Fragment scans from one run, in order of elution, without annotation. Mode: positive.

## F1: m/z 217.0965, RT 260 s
peakList = {96.0884: 3, 105.0337: 10, 124.0197: 4, 132.0959: 4, 133.0147: 3, 137.9846: 3, 148.0079: 4, 153.0890: 2, 154.9365: 8, 155.0679: 5, 160.9934: 3, 172.9529: 7, 175.0281: 4, 176.0592: 5, 194.1112: 4, 195.0146: 3, 195.0482: 4, 204.0529: 4, 204.0947: 4, 205.0567: 4, 215.0218: 12, 217.0984: 100}

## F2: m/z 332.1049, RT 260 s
peakList = {89.0598: 3, 99.9880: 3, 105.0343: 7, 107.0851: 2, 111.9141: 3, 140.0138: 48, 141.0059: 3, 149.0595: 100, 150.0628: 19, 161.1353: 3, 168.0041: 3, 177.0288: 29, 215.0232: 4, 235.0946: 3, 267.0270: 3, 276.0445: 3, 282.2186: 3, 295.1761: 3, 296.1825: 3, 312.2210: 4, 321.1490: 3, 332.1068: 92}

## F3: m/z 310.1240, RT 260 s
peakList = {100.0204: 39, 116.0167: 42, 117.0225: 5, 118.0137: 5, 118.0321: 36, 123.0459: 4, 166.9557: 100, 167.9544: 4, 168.9430: 3, 184.9660: 9, 195.1126: 4, 197.9957: 9, 205.1205: 5, 215.0191: 4, 223.0193: 11, 248.2059: 3, 254.0637: 15, 264.0484: 3, 279.0843: 8, 293.2108: 13, 308.1824: 3, 310.1265: 20}

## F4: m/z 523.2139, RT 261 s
peakList = {97.0627: 5, 117.0722: 11, 141.0927: 5, 143.0881: 5, 154.9982: 5, 183.1206: 5, 191.0309: 5, 225.0046: 6, 283.1326: 6, 289.1510: 5, 312.8872: 6, 328.0329: 5, 331.0646: 9, 332.1045: 10, 357.2304: 5, 365.1293: 5, 403.1702: 11, 447.6660: 5, 463.1887: 29, 507.5025: 7, 521.3361: 6, 523.2206: 100}

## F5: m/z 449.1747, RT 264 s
peakList = {105.0295: 3, 125.0977: 2, 133.0644: 17, 134.0686: 3, 136.9356: 3, 156.1078: 3, 165.0873: 3, 173.9676: 3, 181.1197: 2, 193.0115: 3, 209.1185: 3, 227.1508: 3, 229.0670: 3, 230.0714: 3, 261.1072: 4, 263.1684: 2, 300.1011: 3, 331.1260: 4, 446.2476: 4, 447.2333: 5, 447.2784: 5, 449.1793: 100}

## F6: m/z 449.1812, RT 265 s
peakList = {106.0385: 3, 107.0858: 3, 133.0646: 13, 149.0179: 3, 149.0576: 6, 179.0020: 3, 198.2329: 4, 203.0642: 3, 229.0705: 14, 237.1481: 3, 251.1275: 3, 257.1807: 3, 261.1116: 4, 261.1441: 4, 279.1287: 3, 283.1324: 3, 297.1307: 5, 300.9444: 3, 306.8362: 3, 341.6610: 4, 447.2402: 4, 449.1774: 100}

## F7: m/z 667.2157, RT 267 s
peakList = {337.1044: 38, 338.1084: 10, 353.0995: 100, 354.1045: 16, 355.1123: 2}

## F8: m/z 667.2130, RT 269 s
peakList = {149.0579: 2, 321.2123: 2, 337.0673: 4, 337.1049: 58, 338.1092: 10, 353.0995: 100, 354.1057: 17, 355.1112: 4, 512.1634: 3}

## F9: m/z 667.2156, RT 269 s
peakList = {273.1031: 2, 337.1051: 45, 338.1101: 10, 353.0995: 100, 354.1001: 22, 355.1035: 3}

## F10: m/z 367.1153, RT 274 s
peakList = {119.0873: 3, 143.0858: 2, 149.0593: 4, 233.0827: 3, 248.1332: 2, 348.2193: 2, 364.4486: 2, 364.9629: 2, 365.0508: 2, 365.1354: 100, 367.1177: 30}

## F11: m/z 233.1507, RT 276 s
peakList = {105.0336: 13, 106.0345: 5, 112.0100: 11, 125.0991: 5, 133.0761: 11, 153.9940: 6, 172.9463: 6, 173.0508: 4, 181.0037: 6, 181.1296: 11, 195.9741: 6, 196.0729: 8, 197.0085: 11, 204.0576: 7, 209.0644: 25, 210.0639: 7, 210.1087: 9, 213.0758: 9, 219.0184: 5, 220.1242: 9, 222.0598: 7, 233.1531: 100}

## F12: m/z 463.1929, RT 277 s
peakList = {95.0525: 4, 97.0971: 5, 155.1046: 3, 165.1311: 3, 189.1175: 3, 207.1382: 3, 223.0944: 4, 233.0217: 3, 233.0773: 3, 242.1258: 4, 259.0529: 3, 271.1216: 3, 285.0718: 4, 293.0391: 4, 335.1003: 3, 347.0856: 4, 367.0186: 4, 385.1842: 4, 448.2439: 3, 461.2131: 5, 461.2725: 3, 463.1956: 100}

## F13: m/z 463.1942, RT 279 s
peakList = {123.1176: 1, 133.0845: 1, 149.0618: 4, 171.1004: 1, 185.0502: 2, 250.1100: 1, 270.0791: 2, 300.1088: 1, 307.0855: 2, 347.1134: 13, 347.1554: 1, 348.1010: 2, 359.1700: 1, 360.0729: 1, 377.2426: 2, 385.0605: 2, 387.0933: 2, 430.9652: 2, 455.6536: 2, 461.2108: 2, 461.2523: 4, 463.1931: 100}

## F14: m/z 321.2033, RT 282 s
peakList = {85.0615: 5, 97.0999: 7, 111.0787: 7, 149.0109: 4, 149.0594: 4, 174.8829: 6, 179.0045: 4, 201.0396: 4, 219.0628: 6, 238.9339: 5, 245.2260: 5, 247.0233: 6, 247.0484: 5, 247.0869: 6, 247.2578: 5, 260.1521: 6, 279.1684: 5, 294.1444: 6, 303.1986: 5, 308.0256: 5, 319.1891: 18, 321.2023: 100}

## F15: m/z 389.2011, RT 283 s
peakList = {140.0054: 14, 154.0007: 25, 163.0077: 11, 182.0322: 12, 191.0367: 9, 201.0428: 5, 208.9973: 6, 210.0649: 29, 211.0670: 5, 219.0557: 13, 237.0650: 7, 238.0964: 67, 239.0897: 6, 263.0234: 5, 265.0584: 6, 266.1279: 100, 267.1310: 8, 288.9897: 9, 306.9924: 6, 321.1231: 12, 347.0720: 5, 363.0625: 8}

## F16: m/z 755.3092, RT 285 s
peakList = {129.0681: 5, 171.0834: 4, 171.1157: 6, 183.1181: 5, 187.1115: 6, 253.1577: 17, 307.1852: 4, 365.1391: 5, 385.2040: 4, 391.6729: 5, 395.1797: 4, 412.9800: 5, 441.1919: 6, 455.2114: 4, 515.2245: 14, 575.2504: 7, 576.2584: 5, 635.2603: 11, 636.2701: 6, 695.2911: 28, 696.2914: 10, 755.3143: 100}

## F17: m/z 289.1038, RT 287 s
peakList = {83.0877: 8, 85.1000: 5, 105.0317: 7, 121.0641: 7, 135.0381: 5, 139.0680: 6, 141.0553: 8, 141.0935: 5, 142.0174: 4, 165.1659: 5, 187.1343: 6, 197.2188: 6, 205.0633: 5, 209.1518: 5, 212.1384: 8, 227.0573: 6, 227.1788: 6, 231.0683: 5, 240.0513: 5, 282.9454: 6, 287.0890: 7, 289.1046: 100}

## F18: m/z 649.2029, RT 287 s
peakList = {149.0586: 2, 335.0864: 28, 336.0884: 4, 337.0366: 2, 337.1045: 100, 338.1079: 15, 339.1122: 3, 351.2148: 3, 467.2244: 2}

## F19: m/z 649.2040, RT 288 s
peakList = {293.1760: 2, 333.1680: 2, 335.0874: 11, 336.0944: 2, 337.1053: 100, 337.2365: 4, 338.1048: 20, 395.2398: 2}

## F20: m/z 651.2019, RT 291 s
peakList = {307.0933: 16, 335.2154: 3, 337.1038: 100, 338.1076: 19, 339.1153: 3, 365.1359: 4}

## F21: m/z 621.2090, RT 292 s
peakList = {93.0653: 2, 149.0597: 3, 156.1420: 2, 179.0013: 2, 192.9668: 2, 224.1410: 2, 261.1113: 5, 264.0984: 2, 277.1841: 2, 307.0948: 100, 308.0946: 21, 309.1036: 3, 313.8540: 3, 337.1031: 25, 338.1090: 5, 377.2687: 2, 380.1007: 3, 390.0381: 3, 444.7800: 4, 453.2531: 3, 578.2373: 2}

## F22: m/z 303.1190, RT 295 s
peakList = {79.0194: 7, 96.0545: 6, 118.9226: 7, 124.1181: 8, 150.0618: 7, 155.1010: 6, 163.0783: 7, 174.0406: 8, 179.1421: 5, 181.0368: 5, 225.0900: 6, 228.8714: 6, 233.0853: 6, 256.2528: 5, 261.1098: 5, 272.8544: 7, 281.9566: 9, 282.1691: 8, 289.0937: 6, 291.0540: 6, 301.1428: 8, 303.1164: 100}

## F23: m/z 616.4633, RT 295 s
peakList = {111.0708: 40, 117.0931: 84, 155.0947: 34, 163.0147: 37, 233.0677: 33, 233.1756: 33, 245.1437: 33, 289.1443: 42, 296.8589: 33, 303.1166: 56, 334.0413: 33, 335.1801: 36, 337.1130: 100, 338.1083: 49, 380.2182: 38, 427.2520: 36, 434.8188: 33, 503.2677: 34, 517.0513: 41, 554.8328: 39, 613.4061: 38, 616.4554: 100}

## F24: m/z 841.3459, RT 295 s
peakList = {155.0864: 4, 165.0670: 6, 185.0938: 4, 196.1186: 5, 237.1668: 5, 279.1722: 5, 336.1925: 4, 339.1972: 11, 399.2218: 4, 417.0092: 4, 481.2167: 4, 541.2379: 7, 555.3381: 4, 602.2639: 6, 629.8694: 4, 661.2728: 11, 721.3039: 8, 722.3242: 6, 781.0903: 5, 781.3293: 25, 782.3223: 8, 841.3519: 100}

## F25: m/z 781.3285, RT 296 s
peakList = {167.0933: 15, 179.0816: 12, 195.1164: 13, 196.1177: 12, 233.1356: 10, 261.0623: 10, 261.1115: 11, 279.1731: 19, 286.0691: 15, 435.2718: 10, 445.6850: 11, 449.5154: 10, 450.2844: 12, 455.0329: 11, 481.2193: 20, 496.9507: 12, 661.2794: 23, 679.4521: 13, 721.3146: 22, 722.3132: 13, 725.3566: 11, 781.3249: 100}

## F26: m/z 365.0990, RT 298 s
peakList = {113.0644: 2, 118.0049: 2, 133.1007: 3, 140.8917: 3, 149.0608: 4, 159.0044: 2, 161.0554: 2, 171.1014: 2, 175.1518: 2, 179.0953: 2, 195.1031: 2, 263.1315: 2, 267.1452: 2, 283.1152: 2, 293.1374: 2, 304.0937: 2, 308.0416: 2, 326.6722: 2, 346.2029: 2, 362.9685: 2, 363.2168: 3, 365.1018: 100}

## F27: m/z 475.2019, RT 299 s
peakList = {105.0327: 22, 117.0913: 13, 149.0235: 23, 149.0581: 32, 161.0336: 12, 163.0757: 89, 173.1297: 9, 193.0863: 22, 194.0886: 14, 212.9025: 9, 223.0976: 12, 233.0818: 13, 257.1040: 25, 261.1111: 10, 262.1143: 19, 295.1137: 15, 355.1674: 19, 361.1316: 11, 369.1342: 9, 415.1846: 18, 473.2428: 16, 475.2074: 100}

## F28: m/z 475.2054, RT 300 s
peakList = {117.0908: 13, 149.0210: 12, 149.0594: 43, 150.0636: 12, 163.0747: 100, 184.0698: 10, 215.1042: 12, 231.1037: 10, 233.0788: 16, 237.0369: 10, 261.1128: 11, 262.1096: 17, 263.1140: 15, 295.1259: 16, 361.1231: 13, 399.0298: 10, 400.7770: 10, 411.1846: 9, 430.0080: 10, 453.1753: 11, 473.3148: 13, 475.2021: 61}

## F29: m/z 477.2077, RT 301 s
peakList = {89.0630: 15, 97.1000: 12, 149.0229: 34, 149.0566: 34, 150.0625: 16, 163.0771: 70, 164.0845: 12, 206.8462: 10, 216.0219: 10, 224.0975: 10, 233.0760: 12, 239.0947: 14, 257.0981: 23, 261.1139: 20, 305.1344: 13, 317.1686: 13, 355.1617: 13, 357.1416: 11, 383.0886: 10, 475.2083: 92, 475.3384: 20, 477.2104: 100}

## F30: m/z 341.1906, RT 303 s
peakList = {95.0482: 7, 105.0337: 34, 106.0328: 6, 143.0111: 6, 163.0748: 100, 163.1104: 5, 164.0802: 10, 168.9863: 5, 187.0915: 5, 203.0271: 5, 203.1401: 7, 215.0215: 10, 228.9979: 5, 229.1255: 5, 241.0483: 7, 254.0529: 5, 295.1000: 6, 315.0513: 6, 323.2220: 5, 339.0167: 6, 339.0589: 5, 339.1093: 10}

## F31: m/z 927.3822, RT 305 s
peakList = {131.0852: 7, 143.0835: 5, 194.1095: 4, 217.0983: 4, 221.1324: 5, 247.9301: 5, 305.1875: 6, 507.2283: 7, 568.2808: 4, 627.2758: 5, 651.2606: 4, 687.3221: 7, 747.3245: 6, 789.9977: 4, 790.9905: 5, 807.3489: 9, 867.3644: 25, 868.3636: 8, 869.3616: 3, 923.0087: 40, 924.0031: 13, 927.3801: 100}

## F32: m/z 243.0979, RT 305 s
peakList = {82.0746: 30, 93.0685: 14, 97.1023: 30, 105.0350: 18, 114.9998: 23, 117.0720: 18, 179.1657: 22, 181.0397: 29, 183.9951: 18, 197.0407: 22, 215.0214: 21, 219.0241: 15, 220.8837: 17, 221.0873: 24, 236.1247: 35, 241.1474: 16, 243.0973: 100}

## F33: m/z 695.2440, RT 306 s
peakList = {337.1011: 30, 338.1082: 5, 351.2081: 3, 381.0587: 2, 381.1288: 100, 382.1315: 17, 383.1380: 4, 384.1440: 3, 594.6030: 2}

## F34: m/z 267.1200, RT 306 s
peakList = {91.0567: 5, 97.0982: 7, 118.9231: 6, 163.0789: 4, 165.0015: 7, 179.0001: 4, 197.0198: 4, 215.0232: 5, 234.1179: 5, 240.1101: 6, 245.0933: 6, 251.2068: 11, 254.1573: 6, 258.1807: 5, 267.1195: 100}

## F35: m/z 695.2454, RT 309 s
peakList = {335.2237: 2, 336.2254: 3, 337.1075: 15, 338.1050: 3, 371.2004: 2, 381.0593: 2, 381.1293: 100, 382.1340: 29, 383.1373: 4, 693.3504: 2, 693.4352: 2}

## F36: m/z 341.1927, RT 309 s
peakList = {105.0362: 18, 111.1215: 3, 130.0513: 4, 147.1141: 4, 155.1422: 4, 158.0898: 4, 163.0770: 79, 164.0800: 8, 182.0698: 3, 211.1368: 4, 253.2457: 4, 259.0956: 4, 259.1672: 4, 282.9577: 3, 287.1620: 4, 305.1069: 3, 307.2340: 3, 317.0927: 5, 331.0287: 5, 339.1090: 18, 339.1713: 6, 341.1932: 100}

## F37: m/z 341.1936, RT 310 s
peakList = {81.0715: 2, 93.0683: 4, 95.0876: 3, 99.0820: 3, 105.0345: 36, 123.0436: 3, 145.0682: 4, 163.0743: 35, 172.0138: 3, 173.1353: 2, 236.8265: 3, 237.1460: 3, 261.1404: 3, 265.0097: 3, 269.1368: 7, 283.0328: 4, 285.0668: 3, 285.1259: 9, 311.1523: 3, 339.1107: 13, 339.2413: 4, 341.1929: 100}

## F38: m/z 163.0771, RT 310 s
peakList = {91.0508: 4, 105.0341: 91, 119.0532: 11, 135.0438: 4, 163.0746: 100}

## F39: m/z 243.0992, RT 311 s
peakList = {81.0648: 9, 113.1025: 14, 113.1318: 13, 123.1159: 13, 133.1012: 13, 149.1385: 10, 181.0331: 10, 189.0443: 12, 197.0062: 18, 207.1736: 11, 223.1492: 16, 243.0998: 100}

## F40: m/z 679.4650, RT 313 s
peakList = {216.0969: 3, 242.1320: 2, 267.1042: 2, 314.0568: 3, 335.2151: 5, 337.0538: 3, 337.1066: 35, 338.1089: 13, 363.1041: 4, 363.1715: 2, 365.0770: 4, 365.1359: 73, 366.1454: 16, 367.1361: 3, 413.2156: 3, 437.2105: 3, 466.7040: 3, 547.3157: 3, 670.3605: 3, 677.4410: 5, 677.5037: 3, 679.4612: 100}

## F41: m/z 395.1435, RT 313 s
peakList = {89.0603: 6, 99.0800: 7, 122.0154: 6, 158.0320: 6, 163.0164: 7, 179.0671: 6, 183.1011: 8, 197.0126: 6, 217.0440: 6, 246.9847: 8, 247.0827: 8, 261.1112: 12, 307.1545: 7, 311.1205: 6, 347.0766: 6, 351.8846: 6, 373.1770: 8, 375.2537: 9, 375.7061: 10, 379.3365: 11, 393.1193: 14, 395.1458: 100}

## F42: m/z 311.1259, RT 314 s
peakList = {93.0688: 8, 97.0641: 10, 97.1038: 8, 137.1354: 16, 139.1093: 10, 142.9363: 18, 149.0595: 23, 151.1171: 9, 155.1026: 16, 161.1365: 8, 172.0686: 9, 173.1196: 23, 177.1290: 9, 192.9632: 10, 231.2262: 12, 245.1751: 10, 273.1842: 14, 274.9173: 9, 277.2056: 17, 293.1909: 12, 295.2329: 15, 311.1273: 100}

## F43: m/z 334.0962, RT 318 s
peakList = {105.0333: 15, 149.0594: 100, 150.0629: 14, 179.0015: 3, 197.0128: 3, 215.0216: 4, 334.0960: 24}

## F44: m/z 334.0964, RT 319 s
peakList = {105.0334: 16, 149.0596: 100, 150.0630: 14, 179.0002: 2, 197.0121: 4, 215.0226: 5, 334.0972: 25}

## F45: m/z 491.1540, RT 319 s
peakList = {105.0334: 9, 149.0593: 21, 150.0620: 2, 160.9913: 3, 179.0016: 5, 197.0121: 6, 215.0224: 5, 285.0648: 3, 334.0969: 100, 335.0993: 10, 336.0934: 3, 371.0792: 4, 389.0906: 3, 475.1078: 9, 476.1096: 3}

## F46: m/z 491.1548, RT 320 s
peakList = {105.0335: 9, 149.0595: 21, 179.0018: 4, 197.0129: 7, 215.0229: 5, 285.0634: 3, 334.0966: 100, 335.0995: 10, 336.0921: 2, 371.0805: 3, 389.0882: 3, 475.1070: 8, 476.1081: 2}

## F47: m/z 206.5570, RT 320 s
peakList = {95.0486: 7, 105.0336: 100, 106.0243: 8, 109.0974: 7, 124.0846: 9, 134.0604: 10, 147.1206: 8, 147.9872: 11, 148.0813: 7, 150.9800: 12, 156.0985: 11, 160.9966: 12, 165.1160: 17, 166.1017: 8, 168.9947: 13, 179.0020: 16, 180.9911: 8, 186.0411: 7, 195.0466: 38, 197.0128: 45, 198.0046: 7, 204.0524: 23}

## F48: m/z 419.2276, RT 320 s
peakList = {105.0358: 8, 123.0065: 26, 141.0165: 69, 142.0223: 11, 149.0591: 51, 150.0607: 7, 159.0299: 33, 169.0131: 39, 170.0137: 6, 187.0237: 100, 188.0297: 8, 198.0085: 6, 215.0189: 52, 216.0201: 7, 225.0699: 8, 243.0865: 13, 270.9318: 5, 271.0841: 41, 299.1476: 7, 327.1420: 5, 401.2717: 6, 417.1553: 5}

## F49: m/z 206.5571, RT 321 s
peakList = {77.0384: 13, 95.0490: 5, 105.0339: 100, 106.0399: 4, 106.8563: 4, 124.0881: 5, 128.9846: 4, 137.0067: 3, 148.0903: 4, 150.9848: 9, 153.0614: 6, 160.9908: 16, 161.9946: 7, 164.9597: 5, 165.0622: 4, 165.1160: 10, 178.9984: 13, 195.0003: 3, 195.0517: 33, 197.0108: 35, 203.0586: 4, 204.0550: 33}

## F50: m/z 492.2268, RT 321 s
peakList = {105.0335: 9, 149.0596: 22, 150.0627: 2, 160.9907: 2, 179.0011: 4, 197.0121: 6, 215.0223: 5, 267.0563: 2, 285.0630: 3, 334.0969: 100, 335.1000: 11, 336.0941: 4, 371.0811: 4, 389.0924: 3, 475.1068: 9, 476.1087: 3}

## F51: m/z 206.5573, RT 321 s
peakList = {85.0610: 2, 95.0397: 3, 96.0492: 3, 105.0331: 100, 106.0366: 11, 115.0409: 2, 137.0086: 4, 148.0882: 5, 150.9841: 14, 153.9945: 3, 165.1172: 7, 166.0928: 3, 168.9966: 2, 179.0025: 16, 180.0042: 5, 195.0501: 35, 196.1292: 4, 197.0098: 26, 198.0098: 2, 201.0080: 3, 203.0493: 3, 204.0561: 14}

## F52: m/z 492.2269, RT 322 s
peakList = {105.0333: 10, 149.0594: 25, 150.0615: 2, 160.9917: 2, 179.0020: 6, 197.0124: 8, 215.0233: 8, 267.0534: 3, 285.0647: 3, 334.0966: 100, 335.0988: 10, 336.0945: 3, 371.0804: 4, 389.0888: 3, 475.1054: 8, 476.1124: 3}

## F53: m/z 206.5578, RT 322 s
peakList = {101.0587: 2, 105.0336: 100, 106.0369: 11, 118.0080: 4, 119.0843: 4, 120.9864: 2, 124.0798: 2, 148.0839: 5, 149.0937: 2, 150.9870: 6, 160.9898: 14, 161.9946: 2, 165.1079: 6, 168.9859: 2, 177.0388: 3, 179.0039: 9, 186.0379: 3, 189.1633: 3, 195.0505: 32, 197.0153: 12, 198.0108: 7, 204.0524: 34}

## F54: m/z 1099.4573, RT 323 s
peakList = {131.0842: 2, 145.0994: 6, 195.1171: 2, 196.1207: 2, 233.1297: 5, 264.1606: 4, 337.0990: 3, 357.2217: 4, 417.2484: 4, 538.2880: 3, 739.3298: 3, 799.3429: 4, 800.3701: 4, 811.8143: 4, 859.3726: 9, 919.3958: 9, 920.3871: 6, 979.4182: 14, 980.4207: 5, 1039.4553: 8, 1040.4397: 5, 1099.4589: 100}

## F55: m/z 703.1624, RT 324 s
peakList = {149.0611: 8, 160.9922: 4, 178.9992: 8, 197.0139: 13, 215.0193: 12, 267.0126: 4, 282.0907: 6, 285.0709: 4, 308.0850: 4, 337.1063: 3, 387.1793: 5, 387.2148: 4, 389.0444: 11, 389.2665: 6, 390.0526: 5, 391.1832: 7, 407.0579: 100, 408.0576: 20, 409.0561: 27, 410.0609: 12, 515.1980: 5, 703.1627: 4}

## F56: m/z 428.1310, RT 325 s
peakList = {105.0330: 26, 149.0593: 13, 163.0275: 10, 163.0806: 3, 178.9988: 7, 197.0113: 4, 215.0224: 11, 245.0370: 10, 263.0485: 8, 267.0494: 5, 271.0339: 6, 271.0741: 100, 271.8328: 4, 272.0751: 6, 274.2995: 4, 275.1600: 4, 280.1234: 4, 285.0639: 6, 365.2735: 3, 377.1478: 4, 400.0554: 5, 426.1615: 5}

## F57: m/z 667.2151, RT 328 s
peakList = {233.0818: 3, 337.1047: 100, 337.2115: 2, 338.1069: 24, 339.1080: 4, 339.2506: 5, 353.1021: 8, 354.1054: 3, 355.2161: 10, 356.2212: 2, 371.2096: 2, 373.2275: 15, 374.2324: 3}

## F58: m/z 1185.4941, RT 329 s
peakList = {167.0845: 5, 169.1007: 3, 209.1314: 3, 227.1379: 3, 257.1325: 3, 285.1575: 3, 503.2665: 4, 563.2987: 5, 645.3042: 4, 765.3444: 4, 767.3460: 3, 825.3662: 5, 945.4044: 4, 946.4244: 4, 1005.4075: 7, 1006.4431: 5, 1065.4568: 9, 1066.4628: 5, 1125.4854: 13, 1126.4865: 9, 1127.4800: 5, 1185.4950: 100}

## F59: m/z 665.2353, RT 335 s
peakList = {337.1048: 45, 338.1077: 10, 351.1198: 100, 352.1229: 22, 353.1285: 3}

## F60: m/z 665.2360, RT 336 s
peakList = {337.1045: 77, 338.1079: 17, 339.1105: 3, 351.1207: 100, 352.1236: 19}

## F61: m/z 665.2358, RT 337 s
peakList = {337.1040: 79, 338.1077: 15, 351.1198: 100, 352.1235: 17, 353.1285: 2, 663.4299: 3}

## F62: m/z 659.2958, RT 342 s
peakList = {89.0594: 4, 289.1220: 3, 337.1042: 14, 338.1031: 3, 339.1122: 2, 345.1802: 100, 346.1847: 18}

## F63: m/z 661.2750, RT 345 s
peakList = {177.1140: 9, 183.0299: 4, 209.2664: 4, 211.1296: 5, 225.0621: 4, 235.0355: 12, 291.0973: 12, 311.1922: 4, 337.1046: 52, 338.1051: 7, 340.1316: 4, 345.1831: 36, 346.1772: 5, 347.1593: 100, 348.1656: 20, 349.1675: 4, 351.1112: 4, 365.1257: 5, 515.1891: 4, 570.5028: 3, 650.1471: 4, 659.0569: 4}

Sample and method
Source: Homo sapiens
Acquired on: maXis
Study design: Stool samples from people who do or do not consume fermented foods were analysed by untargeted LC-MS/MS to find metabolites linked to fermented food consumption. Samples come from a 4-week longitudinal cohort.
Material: feces
Study: Danone fermentation study
Accession: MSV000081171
